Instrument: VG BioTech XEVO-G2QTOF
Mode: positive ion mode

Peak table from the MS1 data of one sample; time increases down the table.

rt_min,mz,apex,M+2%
3.39,1116.214,4.0e2,-
3.39,761.094,4.0e2,-
3.39,303.102,9.2e2,-
3.39,762.109,7.9e2,-
3.39,151.111,6.6e2,-
3.39,449.051,6.3e2,-
3.39,377.085,4.0e2,-
3.39,227.165,9.5e2,-
3.39,763.123,4.9e2,-
3.39,560.107,3.6e2,-
3.39,763.110,4.3e2,-
3.39,1117.215,4.3e2,-
3.40,271.071,8.7e2,-
3.40,559.109,8.3e2,-
3.40,647.195,6.4e2,-
3.40,652.253,4.4e2,-
3.40,110.020,4.2e2,-
3.40,145.028,5.6e2,-
3.40,165.047,5.9e2,-
3.40,139.038,5.4e2,-
3.40,762.096,4.4e2,-
3.40,760.110,4.0e2,-
3.40,167.143,6.6e2,-
3.40,391.151,4.9e2,-
3.40,208.067,4.2e2,-
3.40,707.194,3.9e2,-
3.40,492.149,9.3e2,-
3.40,400.165,8.1e2,-
3.40,157.049,7.0e2,-
3.40,129.055,3.9e2,-
3.40,303.094,3.7e2,-
3.40,270.008,3.6e2,-
3.41,354.090,1.0e3,-
3.41,559.613,4.5e2,-
3.41,1117.199,3.9e2,-
3.41,761.103,3.7e2,-
3.41,551.121,3.9e2,-
3.41,129.052,4.3e2,-
3.41,471.151,3.9e2,-
3.41,356.111,7.9e2,-
3.41,661.175,7.2e2,-
3.41,647.208,4.6e2,-
3.41,372.129,5.9e2,-
3.41,139.042,4.2e2,-
3.41,401.164,3.7e2,-
3.42,470.663,4.7e2,-
3.42,212.168,4.6e2,-
3.42,709.204,3.7e2,-
3.42,208.071,5.5e2,-
3.42,408.006,3.7e2,-
3.42,245.090,5.8e2,-
3.42,369.115,5.0e2,-
3.42,342.135,4.9e2,-
3.42,147.043,7.4e2,-
3.43,342.131,4.2e2,-
3.43,158.961,7.1e2,-
3.43,165.051,3.9e2,-
3.44,330.171,5.8e2,-
3.44,369.121,5.4e2,-
3.44,308.097,5.6e2,-
3.44,478.151,4.1e2,-
3.44,179.144,3.9e2,-
3.44,388.216,3.6e2,-
3.45,158.964,4.8e2,-
3.45,369.198,9.0e2,-
3.45,121.099,3.9e2,-
3.46,261.090,5.0e2,-
3.46,432.252,8.3e2,-
3.46,355.107,4.9e2,-
3.46,145.101,4.6e2,-
3.46,668.242,4.4e2,-
3.46,330.167,3.7e2,-
3.46,773.407,7.3e2,-
3.46,440.112,6.7e2,-
3.46,693.297,4.7e2,-
3.46,451.165,4.0e2,-
3.46,427.158,3.7e2,-
3.46,370.195,6.0e2,-
3.46,154.085,4.1e2,-
3.46,430.233,5.4e2,-
3.46,123.119,4.6e2,-
3.46,370.126,4.5e2,-
3.46,162.135,4.5e2,-
3.46,171.118,4.4e2,-
3.47,307.099,5.7e2,-
3.47,158.960,4.9e2,-
3.47,668.231,6.9e2,-
3.47,826.308,5.4e2,-
3.47,693.288,4.7e2,-
3.47,451.157,4.6e2,-
3.47,773.398,1.0e3,-
3.47,151.074,5.2e2,-
3.47,433.268,4.8e2,-
3.47,121.101,4.6e2,-
3.47,441.122,6.0e2,-
3.47,85.064,4.8e2,-
3.47,773.379,4.5e2,-
3.47,217.157,4.0e2,-
3.47,480.163,3.7e2,-
3.48,409.185,6.4e2,-
3.48,596.184,5.9e2,-
3.48,165.092,5.4e2,-
3.48,608.259,3.8e2,-
3.48,389.205,5.3e2,-
3.48,164.112,4.7e2,-
3.48,613.171,9.9e2,-
3.48,430.228,5.8e2,-
3.48,441.114,4.3e2,-
3.48,307.089,7.8e2,-
3.48,123.116,5.9e2,-
3.48,325.071,5.3e2,-
3.48,389.215,5.2e2,-
3.48,370.136,4.8e2,-
3.48,459.213,3.7e2,-
3.48,165.089,4.7e2,-
3.49,137.095,6.6e2,-
3.49,499.175,4.5e2,-
3.49,440.100,3.8e2,-
3.49,826.320,3.7e2,-
3.49,158.957,3.7e2,-
3.49,191.142,1.1e3,-
3.49,151.148,6.6e2,-
3.49,133.100,4.3e2,-
3.49,107.085,7.3e2,-
3.49,173.132,7.1e2,-
3.49,549.252,4.1e2,-
3.50,427.155,3.9e2,-
3.50,370.132,3.9e2,-
3.50,370.195,3.8e2,-
3.50,499.190,9.9e2,-
3.50,422.103,3.7e2,-
3.50,151.146,3.6e2,-
3.50,131.085,9.5e2,-
3.50,209.143,4.9e2,-
3.51,432.246,6.4e2,-
3.51,148.047,6.3e2,-
3.51,668.246,6.1e2,-
3.51,612.182,5.3e2,-
3.51,121.098,3.6e2,-
3.51,549.261,4.2e2,-
3.51,499.181,4.7e2,-
3.51,233.085,9.2e2,-
3.52,388.206,5.9e2,-
3.52,597.175,5.7e2,-
3.52,173.135,4.9e2,-
3.52,499.198,4.0e2,-
3.52,463.156,4.0e2,-
3.52,307.094,6.5e2,-
3.52,668.231,4.6e2,-
3.52,273.079,6.5e2,-
3.53,237.188,8.6e2,-
3.53,319.046,4.0e2,-
3.53,537.207,4.8e2,-
3.53,596.167,4.1e2,-
3.53,181.087,4.0e2,-
3.54,483.092,4.5e2,-
3.54,465.177,3.6e2,-
3.54,611.173,8.2e2,-
3.54,371.145,4.8e2,-
3.54,273.076,6.1e2,-
3.54,149.099,4.1e2,-
3.54,387.204,5.8e2,-
3.55,355.103,6.1e2,-
3.55,360.173,5.9e2,-
3.55,595.174,7.4e2,-
3.55,347.125,3.9e2,-
3.55,537.212,3.8e2,-
3.56,191.141,9.6e2,-
3.56,307.094,4.1e2,-
3.56,241.167,3.9e2,-
3.56,289.082,5.1e2,-
3.56,293.107,3.6e2,-
3.56,289.090,3.6e2,-
3.56,173.132,1.0e3,-
3.56,465.104,5.6e2,-
3.56,164.042,4.9e2,-
3.56,191.143,9.8e2,-
3.56,627.169,9.4e2,-
3.56,227.164,3.7e2,-
3.56,330.135,6.9e2,-
3.57,337.092,9.9e2,-
3.57,595.168,5.8e2,-
3.58,205.122,4.9e2,-
3.59,781.219,4.9e2,-
3.60,337.087,3.9e2,-
3.60,504.272,5.9e2,-
3.60,402.165,1.1e3,-
3.60,369.123,6.2e2,-
3.60,625.182,6.9e2,76
3.60,383.152,4.7e2,-
3.60,173.058,4.5e2,-
3.60,235.097,7.0e2,-
3.61,342.133,4.3e2,-
3.61,330.112,6.7e2,-
3.61,110.020,5.1e2,-
3.61,760.303,5.7e2,-
3.61,217.085,5.7e2,-
3.61,369.134,4.7e2,-
3.61,525.187,5.0e2,-
3.61,147.040,3.7e2,-
